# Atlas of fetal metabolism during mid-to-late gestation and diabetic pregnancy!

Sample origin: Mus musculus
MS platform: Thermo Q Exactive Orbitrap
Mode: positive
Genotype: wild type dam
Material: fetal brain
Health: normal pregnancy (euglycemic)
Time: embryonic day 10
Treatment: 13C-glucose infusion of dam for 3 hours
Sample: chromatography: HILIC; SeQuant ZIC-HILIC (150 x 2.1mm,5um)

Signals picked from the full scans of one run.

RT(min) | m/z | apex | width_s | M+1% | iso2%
3.31 | 158.1535 | 3.0e4 | 127 | - | -
3.31 | 231.1425 | 2.1e4 | 69 | - | -
3.31 | 346.1596 | 2.0e4 | 35 | - | -
3.31 | 176.0371 | 1.8e4 | 16 | - | -
3.36 | 258.0729 | 1.7e5 | 41 | - | -
3.36 | 256.1646 | 1.0e5 | 136 | - | -
3.36 | 150.1120 | 9.5e4 | 47 | - | -
3.36 | 464.2042 | 5.5e4 | 63 | - | -
3.36 | 220.2040 | 4.7e4 | 25 | - | -
3.36 | 261.0277 | 4.2e4 | 50 | - | -
3.36 | 273.1196 | 4.2e4 | 38 | - | -
3.36 | 164.0664 | 3.8e4 | 120 | - | -
3.36 | 274.1639 | 3.4e4 | 54 | - | -
3.36 | 217.0815 | 3.4e4 | 56 | - | -
3.36 | 98.0232 | 2.8e4 | 41 | - | -
3.36 | 238.0925 | 2.6e4 | 29 | - | -
3.36 | 413.3358 | 2.6e4 | 25 | - | -
3.36 | 302.0834 | 2.4e4 | 38 | - | -
3.36 | 156.9980 | 2.3e4 | 16 | - | -
3.36 | 225.1224 | 2.0e4 | 47 | - | -
3.36 | 221.0583 | 1.9e4 | 28 | - | -
3.36 | 100.1122 | 1.8e4 | 44 | - | -
3.41 | 461.2087 | 1.5e5 | 35 | 22 | -
3.41 | 220.1085 | 1.1e5 | 44 | - | -
3.41 | 246.1134 | 9.5e4 | 47 | - | -
3.41 | 220.1557 | 6.5e4 | 22 | - | -
3.41 | 221.1150 | 6.3e4 | 50 | - | -
3.41 | 220.1027 | 4.9e4 | 44 | - | -
3.41 | 220.0933 | 3.7e4 | 19 | - | -
3.41 | 272.1165 | 3.1e4 | 35 | - | -
3.41 | 220.1391 | 3.1e4 | 19 | - | -
3.41 | 220.0722 | 2.7e4 | 25 | - | -
3.41 | 193.1330 | 2.7e4 | 99 | - | -
3.41 | 264.0809 | 2.6e4 | 38 | - | -
3.41 | 220.1351 | 2.5e4 | 35 | - | -
3.41 | 257.1119 | 2.3e4 | 44 | - | -
3.41 | 305.1231 | 2.0e4 | 38 | - | -
3.46 | 184.0962 | 1.1e5 | 57 | - | -
3.46 | 212.1045 | 6.4e4 | 22 | - | -
3.46 | 269.0999 | 2.4e4 | 38 | - | -
3.46 | 212.1150 | 2.3e4 | 41 | - | -
3.46 | 186.1232 | 1.9e4 | 32 | - | -
3.46 | 151.0862 | 1.8e4 | 22 | - | -
3.52 | 323.1799 | 2.5e5 | 47 | 15 | -
3.52 | 479.1902 | 7.0e4 | 44 | 26 | -
3.52 | 271.1130 | 6.7e4 | 38 | - | -
3.52 | 182.0555 | 5.7e4 | 44 | - | -
3.52 | 164.0824 | 2.6e4 | 44 | - | -
3.52 | 97.0398 | 2.3e4 | 28 | - | -
3.57 | 258.1075 | 2.7e5 | 38 | 12 | -
3.57 | 202.1067 | 2.7e5 | 57 | 11 | -
3.57 | 220.1059 | 1.2e5 | 50 | - | -
3.57 | 220.1510 | 1.1e5 | 28 | - | -
3.57 | 90.0553 | 9.3e4 | 41 | - | -
3.57 | 324.0902 | 5.3e4 | 47 | - | -
3.57 | 242.1118 | 4.7e4 | 47 | - | -
3.57 | 218.1017 | 2.4e4 | 80 | - | -
3.57 | 255.1437 | 2.3e4 | 54 | - | -
3.57 | 242.1570 | 2.2e4 | 96 | - | -
3.57 | 175.1073 | 2.0e4 | 70 | - | -
3.57 | 240.0705 | 1.7e4 | 22 | - | -
3.57 | 225.1338 | 1.6e4 | 22 | - | -
3.57 | 256.1746 | 1.3e4 | 16 | - | -
3.57 | 323.0940 | 1.3e4 | 16 | - | -
3.62 | 245.0944 | 5.5e4 | 50 | 24 | -
3.62 | 234.9815 | 4.5e4 | 35 | - | -
3.62 | 136.0435 | 4.4e4 | 19 | - | -
3.62 | 136.0772 | 4.3e4 | 10 | - | -
3.62 | 213.0516 | 3.5e4 | 31 | - | -
3.62 | 178.0527 | 3.2e4 | 44 | - | -
3.62 | 135.0752 | 3.2e4 | 41 | - | -
3.62 | 446.0686 | 2.8e4 | 34 | - | -
3.62 | 276.1254 | 2.7e4 | 44 | - | -
3.62 | 182.0476 | 2.5e4 | 47 | - | -
3.62 | 127.0152 | 2.4e4 | 35 | - | -
3.62 | 215.1020 | 2.1e4 | 76 | - | -
3.62 | 314.0904 | 2.1e4 | 35 | - | -
3.62 | 99.0554 | 2.0e4 | 41 | - | -
3.62 | 167.0446 | 1.9e4 | 44 | - | -
3.62 | 245.1119 | 1.8e4 | 25 | - | -
3.62 | 346.0721 | 1.8e4 | 25 | - | -
3.68 | 146.0807 | 1.3e5 | 44 | - | -
3.68 | 142.0858 | 8.3e4 | 135 | - | -
3.68 | 192.0859 | 7.9e4 | 38 | 17 | -
3.68 | 355.1709 | 6.6e4 | 22 | - | -
3.68 | 220.2048 | 4.8e4 | 25 | - | -
3.68 | 302.1375 | 4.5e4 | 57 | - | -
3.68 | 182.1017 | 3.8e4 | 35 | - | -
3.68 | 136.0562 | 3.6e4 | 31 | - | -
3.68 | 200.0912 | 3.5e4 | 69 | - | -
3.68 | 190.0139 | 2.6e4 | 25 | - | -
3.68 | 401.1007 | 2.2e4 | 31 | - | -
3.68 | 205.1177 | 1.7e4 | 22 | - | -
3.68 | 303.1326 | 1.6e4 | 28 | - | -
3.68 | 156.0398 | 1.6e4 | 13 | - | -
3.68 | 233.1124 | 1.5e4 | 32 | - | -
3.68 | 162.9973 | 1.3e4 | 16 | - | -
3.73 | 258.1690 | 2.5e5 | 16 | 17 | -
3.73 | 215.1383 | 1.8e5 | 22 | - | -
3.73 | 160.0963 | 1.2e5 | 135 | - | -
